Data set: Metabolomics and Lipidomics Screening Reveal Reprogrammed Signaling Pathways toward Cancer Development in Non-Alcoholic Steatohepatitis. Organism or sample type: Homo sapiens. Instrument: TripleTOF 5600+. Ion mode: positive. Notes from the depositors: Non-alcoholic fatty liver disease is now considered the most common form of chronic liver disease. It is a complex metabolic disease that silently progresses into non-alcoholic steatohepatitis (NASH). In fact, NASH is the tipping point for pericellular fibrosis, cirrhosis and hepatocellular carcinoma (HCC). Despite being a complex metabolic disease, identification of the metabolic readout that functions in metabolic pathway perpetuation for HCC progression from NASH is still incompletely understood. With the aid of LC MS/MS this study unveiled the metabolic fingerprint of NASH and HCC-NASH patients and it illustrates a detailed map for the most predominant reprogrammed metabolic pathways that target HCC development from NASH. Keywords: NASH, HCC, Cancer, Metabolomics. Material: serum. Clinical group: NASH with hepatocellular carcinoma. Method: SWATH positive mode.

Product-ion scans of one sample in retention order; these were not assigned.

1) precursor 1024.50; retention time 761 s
(1003.621 26);(1005.283 80);(1005.513 28);(1006.178 27)
(1006.678 36);(1006.812 56);(1006.953 38);(1007.507 28)
(1007.670 34);(1008.263 100);(1009.598 56);(1009.771 42)
(1011.128 82);(1012.572 39)

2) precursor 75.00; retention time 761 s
(51.026 4);(53.001 14);(53.038 3);(55.054 4)
(56.049 5);(58.996 3);(59.049 100);(60.056 14)
(60.082 3);(61.036 22);(65.039 5);(69.040 5)
(73.065 2)

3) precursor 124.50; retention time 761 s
(56.048 15);(58.066 59);(59.050 51);(59.074 20)
(65.039 31);(66.047 15);(67.055 14);(73.065 15)
(81.069 16);(91.059 16);(93.066 16);(108.080 21)
(118.087 100);(119.094 21)

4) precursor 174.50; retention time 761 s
(91.056 33);(103.047 30);(130.068 40);(133.067 30)
(135.043 66);(137.098 34);(149.023 100);(152.057 76)
(153.059 45);(157.092 31);(158.097 31);(163.079 56)
(163.139 33);(170.095 29)

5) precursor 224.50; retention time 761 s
(121.028 2);(139.038 5);(149.023 5);(152.045 2)
(153.054 5);(159.063 3);(163.075 9);(181.085 100)
(182.089 18);(195.101 2);(205.157 7);(220.182 4)

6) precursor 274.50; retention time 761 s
(121.028 3);(133.099 3);(149.022 100);(150.024 11)
(163.074 4);(175.107 3);(179.141 3);(181.083 21)
(205.088 8);(219.173 12);(220.183 3);(223.093 17)
(251.096 3);(263.090 5)

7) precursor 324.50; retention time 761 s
(227.116 19);(269.127 21);(287.142 18);(299.141 18)
(300.156 20);(301.048 21);(303.172 21);(307.178 19)
(314.146 36);(314.227 27);(315.135 100);(316.247 35)
(320.294 24);(322.254 17)

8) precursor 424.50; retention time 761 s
(149.131 5);(158.081 7);(161.133 5);(201.164 8)
(215.180 8);(238.144 4);(243.207 5);(321.258 17)
(339.269 31);(340.272 8);(412.287 7);(414.300 100)
(415.307 44);(416.309 6)

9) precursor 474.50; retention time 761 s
(321.257 13);(339.266 21);(340.270 10);(412.283 20)
(413.285 6);(414.298 100);(415.303 56);(416.307 13)
(430.292 12);(432.309 32);(433.313 14);(450.322 20)
(466.315 13);(472.302 35)

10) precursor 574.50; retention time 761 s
(357.276 44);(381.318 26);(470.277 29);(510.256 54)
(511.265 26);(526.233 100);(527.239 26);(553.309 40)
(554.271 31);(555.262 51);(559.291 71);(561.264 36)
(561.462 30);(565.303 29)

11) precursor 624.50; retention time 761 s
(299.137 33);(355.067 51);(381.316 100);(399.326 88)
(414.299 44);(415.309 33);(417.333 78);(432.313 71)
(450.324 31);(575.359 44);(593.367 34);(610.182 72)
(611.189 49);(612.183 40)

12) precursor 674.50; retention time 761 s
(333.118 15);(414.299 34);(432.310 16);(491.311 17)
(511.196 16);(529.206 41);(629.235 22);(647.230 21)
(651.359 27);(664.309 41);(665.251 35);(667.348 100)
(668.345 42);(669.353 17)

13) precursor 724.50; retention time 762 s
(86.096 31);(120.080 52);(129.102 37);(159.091 58)
(472.299 40);(499.110 57);(515.100 29);(526.231 28)
(703.194 88);(704.219 40);(705.218 37);(705.312 40)
(719.232 38);(721.214 100)

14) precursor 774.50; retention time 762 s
(70.064 48);(86.096 91);(120.080 100);(129.101 78)
(130.062 36);(159.090 94);(217.081 38);(526.237 33)
(684.361 38);(762.897 80);(763.395 62);(763.894 37)
(764.395 50);(765.401 35)

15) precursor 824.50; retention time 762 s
(70.064 52);(86.095 75);(120.079 85);(129.101 95)
(159.091 100);(217.083 44);(762.891 69);(763.394 64)
(783.412 42);(803.153 40);(804.335 90);(805.008 42)
(806.759 66);(807.938 99)

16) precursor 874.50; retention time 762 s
(120.082 26);(129.103 25);(159.092 27);(414.299 29)
(853.023 44);(853.210 27);(854.192 35);(854.322 33)
(854.444 49);(855.317 23);(855.569 100);(856.767 26)
(856.869 22);(857.979 34)

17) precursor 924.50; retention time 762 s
(906.691 27);(907.462 32);(908.042 100);(908.258 27)
(908.849 25);(909.470 84);(909.936 25);(910.500 24)
(910.774 58);(911.975 31);(912.090 36);(913.292 29)
(913.409 28);(913.502 24)

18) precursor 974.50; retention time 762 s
(969.044 27);(969.204 16);(969.293 21);(969.869 14)
(970.414 19);(970.581 26);(970.660 27);(970.762 28)
(971.540 28);(971.734 17);(972.098 100);(972.324 12)
(972.807 21);(972.962 30)

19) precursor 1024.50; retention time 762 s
(1003.823 30);(1005.123 43);(1005.272 42);(1006.713 82)
(1006.943 37);(1007.490 30);(1007.658 32);(1008.035 49)
(1008.251 100);(1008.937 36);(1009.611 41);(1009.750 67)
(1010.992 38);(1011.178 44)

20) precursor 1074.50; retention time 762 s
(1042.480 51);(1043.967 92);(1045.467 89);(1050.691 61)
(1051.074 52);(1051.249 54);(1051.376 50);(1051.552 85)
(1052.314 55);(1052.965 100);(1053.882 50)

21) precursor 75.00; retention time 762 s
(51.022 3);(53.002 13);(53.035 5);(55.054 6)
(56.049 5);(58.868 7);(59.048 100);(60.080 5)
(61.027 11);(68.051 4);(69.044 10);(72.079 4)

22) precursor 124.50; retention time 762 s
(58.064 29);(59.050 62);(65.038 27);(72.083 21)
(73.065 20);(77.038 37);(84.961 26);(92.052 19)
(93.034 17);(93.061 17);(109.013 28);(118.087 100)
(119.081 20);(121.029 37)

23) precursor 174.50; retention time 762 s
(84.958 58);(93.067 40);(105.070 52);(121.089 37)
(128.060 40);(135.042 48);(139.037 40);(149.023 100)
(152.050 59);(153.055 61);(158.095 43);(159.074 76)
(163.072 71);(170.100 60)

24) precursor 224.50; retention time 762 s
(135.078 2);(139.039 6);(149.023 5);(152.046 4)
(153.054 6);(163.075 8);(181.086 100);(182.089 18)
(183.090 3);(195.106 2);(205.159 4);(206.160 2)
(219.176 2);(220.181 3)

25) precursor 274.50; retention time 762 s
(121.030 4);(149.024 100);(150.026 11);(163.077 4)
(181.086 15);(205.088 8);(219.175 12);(223.096 11)
(235.150 4);(255.112 4);(257.156 6);(261.145 4)
(263.090 8);(270.280 5)

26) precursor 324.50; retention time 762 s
(199.108 16);(239.126 16);(240.100 21);(247.173 19)
(269.127 22);(271.120 18);(303.166 17);(307.257 19)
(314.138 24);(314.234 17);(315.137 100);(316.250 39)
(318.129 17);(320.299 33)

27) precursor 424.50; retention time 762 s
(147.117 5);(158.083 7);(161.134 5);(175.148 7)
(201.166 9);(215.183 7);(238.145 5);(321.261 18)
(339.271 32);(340.272 8);(412.285 6);(414.303 100)
(415.308 43);(416.312 6)

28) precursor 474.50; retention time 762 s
(321.259 14);(339.270 22);(340.271 8);(412.288 18)
(414.302 100);(415.306 52);(416.306 10);(430.293 9)
(432.315 24);(433.314 12);(450.323 16);(451.328 7)
(466.317 11);(472.306 34)

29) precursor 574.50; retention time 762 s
(357.276 36);(470.266 29);(510.268 51);(526.237 100)
(543.264 30);(552.299 47);(554.247 44);(555.261 32)
(557.240 33);(557.346 29);(559.324 34);(561.237 36)
(569.370 33);(572.230 41)

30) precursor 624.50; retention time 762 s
(355.069 47);(381.311 92);(399.326 100);(400.330 29)
(414.296 51);(415.303 38);(417.338 69);(432.304 56)
(453.359 30);(610.185 45);(611.190 31);(613.331 31)
(616.257 28);(618.377 34)

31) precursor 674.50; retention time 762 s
(315.100 15);(414.298 25);(511.195 20);(512.197 14)
(526.233 13);(529.207 33);(629.227 19);(647.224 14)
(651.361 20);(664.301 35);(665.244 32);(667.345 100)
(668.342 42);(669.351 18)

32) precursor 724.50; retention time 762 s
(70.064 23);(86.096 26);(120.080 42);(129.100 27)
(159.092 42);(488.277 23);(499.107 67);(515.107 34)
(703.202 88);(704.219 45);(705.303 36);(719.242 39)
(721.209 100);(722.227 38)

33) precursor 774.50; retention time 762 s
(70.065 47);(86.097 71);(120.081 100);(129.104 82)
(130.062 43);(159.093 99);(217.083 35);(526.241 33)
(719.380 34);(720.387 33);(762.908 60);(763.402 96)
(763.906 33);(764.405 38)

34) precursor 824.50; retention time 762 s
(70.066 46);(86.098 67);(120.082 89);(129.104 86)
(159.094 100);(217.083 49);(762.901 66);(763.400 67)
(804.392 70);(805.531 49);(805.721 56);(806.719 50)
(806.807 45);(807.423 52)

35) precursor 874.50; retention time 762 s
(120.082 59);(129.104 56);(159.093 53);(414.300 58)
(853.133 98);(853.893 64);(854.140 66);(854.388 100)
(854.954 63);(855.497 89);(855.654 84);(856.733 70)
(856.886 72);(857.893 92)

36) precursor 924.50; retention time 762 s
(906.586 39);(907.986 41);(908.076 57);(908.194 61)
(909.327 42);(909.453 63);(909.605 64);(910.130 60)
(910.705 97);(911.392 57);(911.888 48);(912.046 100)
(913.155 37);(913.284 63)

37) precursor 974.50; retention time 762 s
(967.656 18);(968.823 13);(969.146 49);(969.302 18)
(970.035 15);(970.242 18);(970.395 16);(970.673 89)
(971.325 13);(971.447 36);(971.731 39);(972.094 100)
(972.730 29);(972.887 28)

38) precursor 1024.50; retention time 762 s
(1003.899 36);(1005.283 100);(1006.180 35);(1006.744 98)
(1007.301 39);(1007.701 30);(1008.119 30);(1008.274 76)
(1008.910 34);(1009.106 43);(1009.614 66);(1009.763 34)
(1011.108 39);(1012.596 30)

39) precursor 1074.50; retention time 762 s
(1043.907 59);(1050.742 62);(1051.274 70);(1051.521 100)
(1051.949 54);(1061.553 58)

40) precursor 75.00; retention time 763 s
(53.002 17);(53.040 4);(54.045 6);(55.055 3)
(56.050 4);(59.050 100);(60.053 5);(60.081 10)
(61.037 20);(61.080 4);(68.052 4);(69.045 10)
(70.066 4);(72.083 4)

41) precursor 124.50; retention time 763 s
(58.067 51);(59.049 50);(59.073 26);(65.039 55)
(72.082 27);(73.064 30);(79.058 30);(88.075 24)
(91.053 20);(93.035 35);(93.070 29);(109.009 31)
(118.087 100);(121.031 44)

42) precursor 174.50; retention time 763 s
(65.036 44);(107.067 41);(115.053 43);(130.065 48)
(133.063 51);(135.044 76);(135.114 51);(149.022 71)
(156.071 41);(161.095 53);(163.039 54);(163.075 100)
(170.098 71);(172.109 47)

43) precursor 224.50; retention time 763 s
(71.050 2);(105.033 2);(121.031 2);(135.046 2)
(139.040 7);(149.025 4);(152.047 2);(153.056 4)
(163.077 12);(181.088 100);(182.090 16);(205.159 5)
(220.180 2)

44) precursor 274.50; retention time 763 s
(121.030 5);(149.024 100);(150.029 8);(163.077 5)
(179.143 3);(181.088 19);(203.141 3);(205.090 4)
(219.177 7);(223.099 11);(253.125 3);(257.160 4)
(263.092 4);(270.283 3)

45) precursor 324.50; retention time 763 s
(219.062 28);(241.105 27);(255.134 20);(271.141 19)
(297.131 19);(299.137 31);(301.146 29);(303.170 21)
(314.152 27);(315.141 100);(316.131 20);(316.251 42)
(317.111 29);(317.246 22)

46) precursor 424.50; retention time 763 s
(158.081 7);(161.132 5);(175.148 5);(201.163 9)
(215.177 7);(238.143 4);(321.261 16);(322.260 5)
(339.269 26);(340.270 7);(412.284 5);(414.299 100)
(415.304 36);(416.308 5)

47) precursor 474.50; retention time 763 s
(321.262 13);(339.271 21);(340.276 7);(341.019 8)
(412.287 23);(414.303 100);(415.308 54);(416.310 8)
(430.297 12);(432.313 27);(433.316 9);(450.326 17)
(466.319 13);(472.306 56)

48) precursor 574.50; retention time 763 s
(299.143 58);(381.320 35);(510.264 34);(526.241 100)
(554.313 31);(555.243 51);(557.262 36);(559.289 67)
(565.239 31);(565.316 45);(568.227 44);(569.205 34)
(570.274 52);(571.233 34)

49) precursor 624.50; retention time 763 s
(299.136 47);(355.064 52);(381.312 84);(399.326 100)
(414.299 75);(415.304 51);(417.333 70);(432.307 51)
(575.353 46);(610.179 75);(611.182 33);(611.379 36)
(612.183 52);(612.353 31)

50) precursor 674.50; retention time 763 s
(315.094 17);(333.125 17);(414.296 17);(511.194 17)
(529.202 38);(587.205 13);(629.216 21);(647.228 25)
(651.363 20);(664.316 41);(665.263 22);(667.346 100)
(668.347 46);(669.343 30)

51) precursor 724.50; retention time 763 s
(70.066 33);(86.096 37);(120.083 48);(129.102 35)
(159.092 52);(499.113 42);(515.106 43);(703.205 77)
(704.209 41);(705.211 35);(705.310 32);(719.233 42)
(721.213 100);(722.209 46)

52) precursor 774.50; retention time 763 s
(70.067 50);(86.098 76);(120.082 100);(129.105 75)
(130.064 35);(159.093 94);(217.085 35);(761.877 40)
(762.895 85);(763.036 37);(763.404 88);(763.914 38)
(764.395 39);(768.410 41)

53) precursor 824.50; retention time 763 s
(70.066 53);(86.097 100);(120.082 99);(129.103 75)
(159.094 98);(762.908 58);(763.406 60);(804.429 72)
(805.488 71);(805.599 53);(806.749 87);(807.430 48)
(807.952 49);(808.435 57)

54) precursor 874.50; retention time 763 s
(120.080 49);(129.102 55);(159.092 51);(851.779 51)
(853.014 43);(853.134 100);(854.407 94);(855.450 69)
(855.558 60);(855.676 77);(856.784 81);(856.844 47)
(857.987 60);(859.455 45)

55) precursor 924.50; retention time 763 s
(907.853 24);(908.081 100);(908.825 36);(909.299 39)
(909.456 90);(910.233 24);(910.521 33);(910.748 94)
(912.064 99);(913.315 24);(913.451 51);(914.799 26)
(915.320 25);(915.972 33)

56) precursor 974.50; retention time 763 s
(968.259 23);(968.929 20);(969.165 29);(969.307 17)
(970.393 27);(970.517 28);(970.715 68);(971.536 41)
(971.767 24);(972.026 100);(972.179 54);(972.584 20)
(972.748 22);(972.898 40)

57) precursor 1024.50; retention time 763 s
(1003.649 34);(1003.796 22);(1005.026 22);(1005.165 27)
(1005.327 67);(1006.782 43);(1006.903 23);(1007.535 33)
(1008.212 100);(1009.038 27);(1009.659 43);(1010.369 23)
(1011.114 37);(1012.473 26)

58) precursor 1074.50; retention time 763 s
(1043.884 73);(1050.878 70);(1051.512 100);(1053.582 91)
(1054.782 65)

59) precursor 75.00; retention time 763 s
(51.022 10);(52.027 4);(53.001 18);(56.964 3)
(59.047 100);(60.051 7);(60.080 3);(61.028 11)
(63.018 3);(65.036 3);(67.048 6);(69.042 10)
(70.064 4);(73.064 3)

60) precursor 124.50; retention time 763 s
(58.064 33);(59.047 54);(65.037 35);(69.068 16)
(70.067 17);(72.079 19);(73.064 35);(93.056 25)
(100.071 14);(109.009 16);(118.083 100);(119.082 32)
(120.079 33);(121.027 13)

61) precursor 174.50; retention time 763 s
(84.960 46);(93.070 39);(105.033 44);(130.063 99)
(133.065 34);(135.042 58);(139.037 38);(149.020 65)
(151.072 34);(153.050 46);(162.113 33);(163.035 55)
(163.075 100);(170.094 70)

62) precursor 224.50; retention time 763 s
(135.044 2);(135.080 2);(139.040 7);(147.070 2)
(149.024 5);(153.055 5);(159.065 3);(163.076 11)
(181.086 100);(182.089 15);(183.092 2);(205.159 4)
(219.176 2);(220.187 4)

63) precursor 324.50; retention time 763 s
(85.026 26);(213.104 24);(277.209 26);(281.168 29)
(297.118 30);(299.133 46);(303.151 29);(313.154 27)
(314.129 28);(314.230 37);(315.123 100);(316.134 33)
(316.245 45);(320.291 64)

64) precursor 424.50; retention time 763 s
(133.100 4);(158.082 6);(161.132 6);(175.147 5)
(201.164 9);(215.180 7);(321.260 15);(322.263 5)
(339.269 26);(340.268 7);(412.284 4);(414.299 100)
(415.304 34);(416.304 6)

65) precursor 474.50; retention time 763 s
(321.259 12);(337.256 7);(339.270 19);(341.017 8)
(412.285 15);(414.302 100);(415.305 44);(416.306 11)
(430.294 13);(432.311 22);(433.313 8);(450.322 16)
(466.316 12);(472.307 38)

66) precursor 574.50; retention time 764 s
(299.133 36);(396.034 32);(510.261 47);(526.233 100)
(545.314 35);(551.289 36);(552.246 46);(557.246 46)
(559.227 36);(561.308 38);(563.276 61);(569.196 54)
(569.295 39);(571.274 36)

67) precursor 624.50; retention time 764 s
(299.137 58);(355.069 72);(381.316 67);(399.325 100)
(400.327 38);(414.302 90);(415.305 46);(417.334 62)
(432.312 73);(575.356 50);(610.184 89);(611.185 51)
(611.377 64);(612.180 44)

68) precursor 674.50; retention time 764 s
(315.102 17);(511.198 19);(512.201 12);(526.231 12)
(529.211 34);(629.223 21);(647.244 19);(651.368 31)
(664.313 31);(665.252 20);(665.322 23);(667.352 100)
(668.346 42);(669.351 32)

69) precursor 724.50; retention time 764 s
(86.096 36);(120.081 49);(129.103 38);(159.092 45)
(499.111 31);(501.120 23);(515.108 30);(703.204 69)
(704.200 31);(705.201 21);(705.299 27);(719.233 24)
(721.209 100);(722.217 32)

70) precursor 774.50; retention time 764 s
(70.065 51);(86.096 67);(120.081 95);(129.103 70)
(130.064 39);(159.093 100);(217.084 41);(683.867 29)
(684.363 36);(762.406 31);(762.898 76);(763.401 75)
(763.902 33);(764.410 40)

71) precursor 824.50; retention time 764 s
(70.064 53);(86.096 67);(120.080 100);(129.102 82)
(159.092 98);(762.896 73);(763.400 60);(804.439 60)
(805.408 48);(805.536 70);(806.426 51);(807.763 46)
(807.935 56);(809.419 58)

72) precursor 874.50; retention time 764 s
(120.081 45);(129.102 43);(159.093 44);(852.996 70)
(853.137 39);(853.248 40);(854.385 97);(854.895 39)
(855.167 34);(855.512 42);(855.645 100);(856.810 71)
(857.975 45);(864.231 39)

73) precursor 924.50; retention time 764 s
(906.712 34);(907.868 26);(908.028 51);(908.187 49)
(909.472 100);(910.626 36);(910.745 26);(910.841 30)
(911.867 24);(912.058 82);(913.358 46);(914.502 32)
(914.703 24);(915.963 23)

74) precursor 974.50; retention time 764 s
(966.338 23);(969.179 68);(970.355 24);(970.521 65)
(970.678 64);(970.796 55);(971.267 24);(971.391 26)
(971.499 56);(971.804 35);(972.033 100);(972.189 63)
(972.662 30);(972.846 53)

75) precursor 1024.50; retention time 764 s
(1003.678 34);(1005.363 93);(1006.103 26);(1006.416 24)
(1006.623 42);(1006.812 100);(1007.559 53);(1008.202 45)
(1008.339 55);(1008.985 34);(1009.615 72);(1010.509 25)
(1011.082 58);(1012.591 32)

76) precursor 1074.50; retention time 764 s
(1051.432 100);(1051.685 74);(1051.919 87);(1052.107 77)
(1052.450 93);(1054.322 77)

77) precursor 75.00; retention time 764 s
(53.001 15);(53.036 5);(55.053 10);(59.047 100)
(60.042 3);(60.048 3);(61.031 15);(69.039 6)
(70.062 4);(71.067 3);(72.044 3);(73.063 4)

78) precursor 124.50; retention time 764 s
(58.065 78);(59.048 96);(65.038 36);(70.065 27)
(73.066 36);(77.040 40);(79.053 30);(91.054 21)
(103.054 22);(115.059 22);(118.084 100);(120.075 51)
(121.028 35);(121.084 29)

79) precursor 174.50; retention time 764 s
(77.039 15);(84.960 20);(91.054 15);(95.086 14)
(105.069 17);(107.082 17);(119.084 18);(120.083 16)
(130.065 100);(131.074 15);(135.044 20);(149.025 31)
(152.054 19);(161.101 19)

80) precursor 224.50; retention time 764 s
(105.035 4);(135.043 4);(139.039 9);(149.024 11)
(153.056 7);(159.067 6);(163.077 19);(181.087 100)
(182.090 30);(205.158 11);(208.167 4);(217.105 5)
(219.174 5);(220.183 4)

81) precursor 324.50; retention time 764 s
(112.895 36);(219.054 43);(227.114 37);(243.138 36)
(283.164 40);(299.140 61);(300.137 41);(313.148 45)
(314.131 52);(315.129 75);(316.246 69);(317.125 51)
(320.291 100);(321.131 39)

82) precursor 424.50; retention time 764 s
(158.081 6);(161.131 4);(175.149 4);(185.118 17)
(201.165 8);(215.179 6);(297.254 4);(321.260 13)
(339.270 25);(340.275 7);(412.281 4);(414.300 100)
(415.306 38);(416.303 7)

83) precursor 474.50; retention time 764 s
(321.259 13);(339.272 19);(340.271 10);(412.284 20)
(414.302 100);(415.306 52);(416.309 9);(430.296 11)
(432.312 22);(445.121 8);(450.324 16);(464.282 12)
(466.315 18);(472.305 54)

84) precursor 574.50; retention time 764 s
(299.138 44);(373.268 50);(449.159 49);(510.261 100)
(526.240 69);(555.275 51);(559.424 40);(561.219 65)
(563.220 44);(564.252 41);(565.311 79);(567.301 73)
(569.206 91);(569.335 44)

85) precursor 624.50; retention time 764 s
(299.141 100);(355.064 47);(381.315 93);(399.327 68)
(414.299 90);(415.301 32);(417.334 67);(432.306 64)
(526.247 35);(575.357 35);(610.185 83);(611.180 58)
(611.366 35);(612.192 43)

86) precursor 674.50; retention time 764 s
(315.097 14);(333.116 13);(491.317 16);(511.198 16)
(529.208 30);(629.223 24);(647.239 16);(651.360 28)
(664.310 32);(665.241 25);(665.328 14);(667.346 100)
(668.348 36);(669.345 21)

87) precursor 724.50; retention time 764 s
(70.066 32);(84.044 26);(86.096 42);(120.081 64)
(129.102 36);(159.092 61);(499.111 42);(515.108 36)
(703.208 89);(705.292 45);(706.291 31);(710.362 25)
(721.205 100);(722.209 27)

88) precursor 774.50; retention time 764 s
(70.065 51);(86.096 78);(120.081 98);(129.102 88)
(130.061 45);(159.093 100);(217.081 43);(683.867 37)
(719.385 37);(719.886 38);(762.057 30);(762.895 70)
(763.391 72);(763.894 41)

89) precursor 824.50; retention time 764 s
(70.065 51);(86.097 97);(120.081 100);(129.102 90)
(159.092 90);(762.900 63);(763.400 58);(804.444 55)
(805.567 71);(805.665 55);(806.744 63);(807.939 44)
(809.083 51);(821.441 43)

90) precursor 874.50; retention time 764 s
(120.080 39);(129.101 39);(159.090 40);(851.736 29)
(853.060 92);(853.206 52);(854.342 100);(854.446 43)
(854.924 39);(855.399 29);(855.533 62);(856.749 56)
(857.931 35);(859.139 32)

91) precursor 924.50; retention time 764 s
(907.439 32);(907.956 30);(908.113 55);(908.852 31)
(909.219 27);(909.411 100);(910.190 22);(910.566 22)
(910.786 56);(911.521 29);(912.018 63);(913.309 57)
(913.483 33);(914.666 41)
